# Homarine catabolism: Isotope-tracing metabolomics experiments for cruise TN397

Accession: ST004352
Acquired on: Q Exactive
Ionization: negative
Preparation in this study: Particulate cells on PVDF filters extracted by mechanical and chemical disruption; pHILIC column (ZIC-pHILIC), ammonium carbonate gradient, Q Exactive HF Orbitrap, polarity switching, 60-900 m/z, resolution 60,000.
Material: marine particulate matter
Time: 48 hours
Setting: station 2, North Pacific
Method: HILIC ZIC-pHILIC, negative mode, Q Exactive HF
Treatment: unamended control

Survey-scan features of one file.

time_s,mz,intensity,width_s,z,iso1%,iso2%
717,128.034,3.0e6,15,-,-,-
717,80.964,8.1e5,7,-,-,-
719,61.017,9.8e5,5,-,-,-
722,317.055,1.4e7,16,1,10,4
722,61.987,2.3e6,8,-,-,-
722,107.035,1.0e6,5,-,-,-
728,83.024,1.9e6,84,-,-,-
731,61.987,2.2e6,5,-,-,-
735,61.987,2.3e6,5,-,-,-
735,172.957,9.2e5,34,-,-,-
739,83.024,1.6e6,11,1,4,-
740,132.029,3.7e6,11,1,5,-
741,90.970,7.5e5,92,-,-,-
744,83.024,1.5e6,5,-,-,-
745,61.017,8.5e5,6,-,-,-
752,132.056,1.0e6,28,-,-,-
752,80.964,8.1e5,33,-,-,-
755,90.970,9.0e5,23,-,-,-
758,80.964,8.8e5,5,-,-,-
762,171.006,9.3e5,17,-,-,-
765,61.016,7.7e5,5,-,-,-
766,107.035,8.7e5,6,-,-,-
766,147.029,6.8e5,12,1,6,-
767,117.018,2.3e6,10,1,4,-
770,90.970,9.1e5,5,-,-,-
776,145.013,1.1e6,10,1,5,-
776,90.970,8.8e5,6,-,-,-
776,80.964,8.6e5,11,-,-,-
784,61.987,2.0e6,6,-,-,-
786,92.024,9.1e5,12,-,-,-
787,61.987,2.0e6,7,-,-,-
787,61.017,6.6e5,5,-,-,-
788,61.017,8.8e5,6,-,-,-
791,68.013,8.8e5,23,-,-,-
794,80.964,7.7e5,10,-,-,-
794,122.035,6.7e5,21,-,-,-
798,132.056,1.7e6,31,-,-,-
798,82.040,8.2e5,33,-,-,-
799,175.024,1.5e6,10,1,6,-
801,165.019,1.0e6,9,1,8,-
802,61.987,1.9e6,10,-,-,-
803,80.964,1.2e6,12,-,-,-
804,61.017,9.7e5,15,-,-,-
806,212.075,2.3e7,806,1,12,-
808,90.970,1.1e6,21,-,-,-
810,133.013,3.8e6,11,1,5,-
810,80.964,1.0e6,4,-,-,-
813,76.987,1.1e6,4,-,-,-
813,120.056,8.0e5,39,-,-,-
815,80.964,1.0e6,5,-,-,-
817,92.024,1.6e6,41,-,-,-
817,120.056,1.0e6,72,-,-,-
817,136.051,1.0e6,55,-,-,-
817,82.029,9.6e5,25,-,-,-
817,82.040,9.3e5,24,-,-,-
817,81.045,8.3e5,50,-,-,-
817,118.040,7.6e5,15,1,5,-
817,163.062,7.5e5,69,-,-,-
817,107.043,7.3e5,17,-,-,-
817,133.051,6.8e5,34,-,-,-
817,66.008,6.6e5,37,-,-,-
818,61.987,2.0e6,10,-,-,-
819,80.964,9.9e5,7,-,-,-
819,61.017,7.7e5,6,-,-,-
820,61.017,1.4e6,6,-,-,-
823,90.970,1.2e6,20,-,-,-
823,76.987,8.8e5,6,-,-,-
828,80.964,9.9e5,5,-,-,-
833,83.024,3.6e6,100,-,-,-
833,132.056,2.0e6,40,1,7,-
833,105.045,8.5e5,52,-,-,-
833,107.043,8.3e5,57,-,-,-
833,122.035,8.0e5,46,1,5,-
833,121.051,6.6e5,53,-,-,-
834,80.964,9.2e5,13,-,-,-
837,76.987,6.6e5,10,-,-,-
840,61.987,1.7e6,6,-,-,-
846,61.987,1.7e6,6,-,-,-
846,90.970,1.2e6,34,-,-,-
846,80.964,8.2e5,5,-,-,-
851,82.040,6.7e5,8,1,6,-
852,61.987,1.7e6,4,-,-,-
854,80.964,8.9e5,6,-,-,-
856,74.993,2.0e6,150,-,-,-
856,61.987,1.6e6,9,-,-,-
866,61.987,1.7e6,5,-,-,-
872,107.024,6.8e5,17,-,-,-
873,62.996,6.9e6,227,-,-,-
873,61.000,9.2e5,36,-,-,-
874,76.987,1.4e6,6,-,-,-
875,216.897,1.5e6,28,-,-,-
875,96.941,2.1e6,17,-,-,-
875,97.963,1.9e6,4,-,-,-
875,330.842,1.1e6,16,-,-,-
875,216.909,8.7e5,23,-,-,-
876,194.927,1.2e8,18,1,0,10
876,97.958,9.0e6,18,-,-,-
876,61.996,1.1e6,39,-,-,-
876,214.070,1.1e6,785,-,-,-
877,96.959,1.1e9,18,1,0,5
877,79.956,3.9e6,6,-,-,-
877,292.895,2.1e6,12,-,-,-
877,80.964,1.3e6,49,-,-,-
877,96.712,1.2e6,7,-,-,-
877,97.207,1.2e6,13,-,-,-
878,314.865,4.6e6,19,-,-,-
878,195.926,1.9e6,17,-,-,-
878,130.040,1.1e6,14,-,-,-
878,118.040,8.8e5,31,-,-,-
878,95.951,7.2e5,12,-,-,-
880,97.008,2.8e6,12,-,-,-
881,176.916,1.6e6,14,-,-,-
881,316.861,1.2e6,20,-,-,-
882,96.908,3.6e6,12,-,-,-
882,61.017,1.7e6,8,-,-,-
882,98.966,1.4e6,30,-,-,-
883,176.997,1.9e6,15,-,-,-
883,145.051,1.3e6,8,-,-,-
883,61.001,9.6e5,23,-,-,-
883,96.712,8.7e5,4,-,-,-
883,148.051,8.3e5,17,-,-,-
884,97.963,1.4e6,4,-,-,-
884,97.010,9.6e5,13,-,-,-
884,315.865,7.5e5,16,-,-,-
888,97.963,1.1e6,9,-,-,-
889,94.980,3.0e6,24,-,-,-
889,152.917,7.3e5,33,-,-,-
890,61.995,9.6e6,739,-,-,-
893,86.024,6.7e5,57,-,-,-
894,76.987,1.0e6,6,-,-,-
894,66.009,8.0e5,16,-,-,-
894,62.996,6.9e6,613,-,-,-
894,136.939,2.5e6,33,1,14,15
894,61.987,1.8e6,32,-,-,-
894,61.017,7.8e5,4,-,-,-
896,74.993,1.0e6,10,-,-,-
896,61.001,7.4e5,8,-,-,-
899,131.035,1.1e6,8,-,-,-
899,82.040,1.0e6,33,-,-,-
899,82.029,9.3e5,15,-,-,-
899,90.009,8.4e5,7,-,-,-
899,81.045,8.3e5,78,-,-,-
899,133.051,7.4e5,8,-,-,-
900,96.969,2.9e6,179,-,-,-
900,98.966,1.1e6,15,-,-,-
900,105.045,8.8e5,15,-,-,-
906,88.987,9.7e5,8,-,-,-
908,90.970,1.3e6,14,-,-,-
909,136.051,9.6e5,38,-,-,-
910,88.987,1.1e6,4,-,-,-
911,123.055,6.8e5,66,1,9,-
912,107.035,3.8e6,35,-,-,-
912,91.029,2.4e6,190,-,-,-
912,132.056,2.0e6,24,-,-,-
912,145.051,1.5e6,35,-,-,-
912,105.045,9.5e5,8,-,-,-
913,88.987,1.2e6,7,-,-,-
923,120.056,7.3e5,16,-,-,-
925,61.987,1.4e6,8,-,-,-
925,90.970,1.4e6,22,-,-,-
927,80.964,8.0e5,7,-,-,-
928,98.966,9.0e5,16,-,-,-
929,82.029,7.1e5,9,-,-,-
932,61.987,1.5e6,5,-,-,-
933,132.056,1.3e6,5,-,-,-
939,98.966,8.0e5,18,-,-,-
941,61.987,1.5e6,7,-,-,-
945,82.029,8.5e5,11,-,-,-
945,105.045,8.1e5,29,-,-,-
947,61.987,1.4e6,8,-,-,-
950,80.964,9.9e5,23,-,-,-
950,120.056,8.4e5,18,-,-,-
952,76.987,1.1e6,5,-,-,-
953,65.013,2.1e6,200,-,-,-
953,61.987,1.4e6,5,-,-,-
953,81.045,8.2e5,41,-,-,-
956,82.029,8.4e5,15,-,-,-
959,106.040,1.3e7,164,1,5,-
959,132.056,1.9e6,67,1,7,4
959,90.970,1.4e6,31,-,-,-
959,105.045,1.1e6,18,-,-,-
959,148.051,9.9e5,144,1,10,-
959,122.035,9.4e5,57,1,5,-
959,120.056,9.3e5,31,-,-,-
959,163.062,8.2e5,34,-,-,-
959,130.040,8.1e5,47,-,-,-
959,121.051,7.9e5,39,-,-,-
959,90.009,7.5e5,46,-,-,-
959,118.040,7.1e5,34,-,-,-
959,133.051,7.0e5,57,1,10,-
960,61.987,1.4e6,11,-,-,-
960,98.966,8.3e5,14,-,-,-
960,116.927,6.9e5,16,-,-,-
963,98.966,7.8e5,16,-,-,-
968,80.964,8.8e5,20,-,-,-
969,61.017,8.0e5,9,-,-,-
970,61.987,1.4e6,7,-,-,-
971,105.045,7.5e5,17,-,-,-
978,61.987,1.5e6,8,-,-,-
980,90.970,1.5e6,19,-,-,-
981,96.959,2.1e7,4,-,-,-
981,194.927,1.2e6,6,-,-,-
981,61.017,1.0e6,4,-,-,-
981,98.955,9.3e5,4,-,-,-
981,121.051,8.5e5,5,-,-,-
981,81.045,7.1e5,9,1,7,-
982,109.040,3.1e6,189,-,-,-
982,136.051,9.5e5,121,-,-,-
982,122.035,9.1e5,15,-,-,-
983,83.024,3.8e6,188,-,-,-
983,92.024,1.6e6,179,-,-,-
983,68.013,1.5e6,108,-,-,-
983,82.040,1.0e6,150,-,-,-
983,82.029,9.3e5,46,-,-,-
983,95.024,7.7e5,50,-,-,-
983,134.035,7.6e5,103,-,-,-
984,98.966,7.7e5,12,-,-,-
988,61.987,1.3e6,4,-,-,-
989,120.056,7.8e5,96,-,-,-
994,80.964,7.6e5,4,-,-,-
995,122.035,7.5e5,33,-,-,-
996,98.966,7.7e5,25,-,-,-
997,96.959,7.0e5,12,-,-,-
999,61.987,1.4e6,15,-,-,-
1001,80.964,8.2e5,20,-,-,-
1008,90.970,1.7e6,37,-,-,-
1016,61.987,1.2e6,6,-,-,-
1020,132.056,1.3e6,10,-,-,-
1022,116.927,1.1e6,48,-,-,-
1024,96.959,3.2e6,4,-,-,-
1024,132.056,1.3e6,15,-,-,-
1024,81.045,8.1e5,47,-,-,-
1026,61.987,1.3e6,7,-,-,-
1033,96.959,2.6e6,4,-,-,-
1035,122.035,8.6e5,19,1,6,-
1037,61.987,1.3e6,9,-,-,-
1037,80.964,8.7e5,36,-,-,-
1043,116.927,1.3e6,15,-,-,-
1043,105.045,7.5e5,18,-,-,-
1043,122.035,6.8e5,6,-,-,-
1045,98.966,7.0e5,91,-,-,-
1046,105.045,7.1e5,6,-,-,-
1056,96.959,1.5e6,4,-,-,-
1058,136.051,7.8e5,8,-,-,-
1058,122.035,7.0e5,13,-,-,-
1063,132.056,1.4e6,48,-,-,-
1063,136.051,8.0e5,6,-,-,-
1064,61.987,1.3e6,25,-,-,-
1065,80.964,9.1e5,15,-,-,-
1067,131.035,7.7e5,91,-,-,-
1067,105.045,7.3e5,29,-,-,-
1068,61.987,1.3e6,4,-,-,-
1068,122.035,8.1e5,8,1,7,-
1068,81.045,7.7e5,56,-,-,-
1068,66.008,7.5e5,12,-,-,-
1070,61.017,7.6e5,6,-,-,-
1071,80.964,9.7e5,5,-,-,-
1071,61.987,1.2e6,6,-,-,-
1076,80.964,8.0e5,6,-,-,-
1080,76.987,6.9e5,4,-,-,-
1081,82.040,7.4e5,5,-,-,-
1083,80.964,7.0e5,7,-,-,-
1090,61.987,1.2e6,6,-,-,-
1090,82.029,9.7e5,10,-,-,-
1091,107.035,3.0e6,8,-,-,-
1091,132.056,1.5e6,8,-,-,-
1091,145.051,1.1e6,8,-,-,-
1091,136.051,9.7e5,10,-,-,-
1091,122.035,9.1e5,9,-,-,-
1091,134.035,7.9e5,8,-,-,-
1091,131.035,7.0e5,8,-,-,-
1091,66.008,6.7e5,15,-,-,-
1092,80.964,7.9e5,9,-,-,-
1095,61.987,1.2e6,9,-,-,-
1108,61.017,6.7e5,6,-,-,-
1113,96.959,1.2e6,4,-,-,-
1117,96.959,1.7e6,4,-,-,-
1121,61.987,1.2e6,19,-,-,-
1121,80.964,9.9e5,12,-,-,-
1124,122.035,8.4e5,29,1,5,-
1126,61.017,7.1e5,7,-,-,-
1127,238.892,1.3e6,12,-,-,-
1130,118.941,7.8e5,13,-,-,-
1131,80.964,8.6e5,8,-,-,-
1133,61.987,1.1e6,11,-,-,-
1140,80.964,7.8e5,15,-,-,-
1145,96.959,3.2e6,4,-,-,-
1145,76.987,8.6e5,5,-,-,-
1152,80.964,7.7e5,13,-,-,-
1155,68.013,1.4e6,7,1,4,-
1155,76.987,9.3e5,8,-,-,-
1158,132.056,1.4e6,30,-,-,-
1158,61.987,1.2e6,8,-,-,-
1159,83.024,3.3e6,56,-,-,-
1159,96.959,3.0e6,5,-,-,-
1159,107.035,2.7e6,29,-,-,-
1159,92.024,1.3e6,29,-,-,-
1159,122.035,8.7e5,15,-,-,-
1159,82.040,7.6e5,93,-,-,-
1159,134.035,6.8e5,29,-,-,-
1167,96.959,1.3e6,4,-,-,-
1167,61.987,1.2e6,7,-,-,-
1174,61.987,1.1e6,7,-,-,-
1176,96.959,9.4e5,5,-,-,-
1177,80.964,7.4e5,24,-,-,-
1178,61.017,6.7e5,7,-,-,-
1181,96.959,1.2e6,3,-,-,-
1185,76.987,7.6e5,5,-,-,-
1188,122.035,8.4e5,12,1,4,-
1189,96.959,3.5e6,3,-,-,-
1193,61.987,1.1e6,19,-,-,-
1193,173.104,8.6e5,20,-,-,-
1196,80.964,7.7e5,11,-,-,-
1203,96.959,2.5e6,4,-,-,-
1203,80.964,7.1e5,7,-,-,-
1210,61.987,1.0e6,8,-,-,-
1213,66.008,7.0e5,10,-,-,-
1216,61.987,1.0e6,6,-,-,-
1216,136.051,8.8e5,19,-,-,-
1216,80.964,8.1e5,13,-,-,-
1217,76.987,6.8e5,4,-,-,-
1222,96.959,2.6e6,4,-,-,-
1222,61.987,1.0e6,5,-,-,-
1223,80.964,7.1e5,7,-,-,-
1224,76.987,9.0e5,6,-,-,-
1224,61.016,8.0e5,8,-,-,-
1225,61.987,9.8e5,4,-,-,-
1226,61.017,7.9e5,6,-,-,-
1227,96.959,2.1e6,4,-,-,-
1227,122.035,8.3e5,33,-,-,-
1228,61.987,1.0e6,19,-,-,-
1228,80.964,7.2e5,6,-,-,-
1232,80.964,9.9e5,6,-,-,-
1244,132.056,1.2e6,4,1,7,-
1244,122.035,9.6e5,3,-,-,-
1244,145.051,9.0e5,4,-,-,-
1244,96.959,8.3e5,4,-,-,-
1244,131.035,7.0e5,4,-,-,-
1246,61.987,1.1e6,15,-,-,-
1246,80.964,7.6e5,18,-,-,-
1253,107.035,1.4e6,8,-,-,-
1256,80.964,7.6e5,9,-,-,-
1259,107.035,7.9e5,6,-,-,-
1263,106.040,8.5e6,12,1,5,-
1263,109.040,2.6e6,14,-,-,-
1263,107.035,2.4e6,7,-,-,-
1263,92.024,1.2e6,13,-,-,-
1263,132.056,1.2e6,12,-,-,-
1263,145.051,9.1e5,12,1,6,5
1263,122.035,8.9e5,8,1,6,-
1263,136.051,8.5e5,13,-,-,-
1263,148.051,7.1e5,13,-,-,-
1263,105.045,6.9e5,11,-,-,-
1263,90.009,6.9e5,6,-,-,-
1268,61.987,9.4e5,16,-,-,-
1270,96.959,1.5e6,3,-,-,-
1272,80.964,7.2e5,10,-,-,-
1275,80.964,7.2e5,10,-,-,-
1276,61.987,9.3e5,9,-,-,-
1279,132.983,6.8e5,151,-,-,-
1287,61.987,1.0e6,20,-,-,-
1287,80.964,7.4e5,15,-,-,-
1289,107.035,1.6e6,5,-,-,-
1289,132.056,7.7e5,5,-,-,-
1291,96.959,7.6e5,11,-,-,-
1291,61.017,6.8e5,6,-,-,-
1299,68.013,1.0e6,5,-,-,-
1315,61.987,8.6e5,18,-,-,-
1316,61.017,6.9e5,8,-,-,-
1323,96.959,1.2e6,4,-,-,-
1325,106.040,5.3e6,8,1,6,2
1325,76.987,8.2e5,5,-,-,-
1325,132.056,7.5e5,6,1,8,-
1325,80.964,7.1e5,21,-,-,-
1326,107.035,1.7e6,7,1,5,-
1326,68.013,9.8e5,13,-,-,-
1326,61.987,9.1e5,6,-,-,-
1326,92.024,8.4e5,9,-,-,-
1326,136.051,7.0e5,7,-,-,-
1326,145.051,6.7e5,7,1,8,-
1331,61.017,9.5e5,4,-,-,-
1332,61.987,9.4e5,14,-,-,-
1337,107.035,1.0e6,6,-,-,-
1340,80.964,6.7e5,9,-,-,-
1341,61.017,6.7e5,8,-,-,-
1345,61.987,8.9e5,6,-,-,-
1350,61.987,8.4e5,15,-,-,-
1355,106.040,5.7e6,27,1,5,1
1355,107.035,1.7e6,12,1,5,-
1355,132.056,8.1e5,16,-,-,-
1355,92.024,7.8e5,23,-,-,-
1359,61.017,7.7e5,8,-,-,-
1363,61.987,7.5e5,7,-,-,-
1371,61.017,8.2e5,6,-,-,-
1382,61.017,7.9e5,5,-,-,-
1405,61.017,1.1e6,5,-,-,-
1405,76.990,7.1e5,120,-,-,-
1406,80.964,8.7e5,33,-,-,-
1408,61.987,7.2e5,12,-,-,-
1409,132.983,9.5e5,79,-,-,-
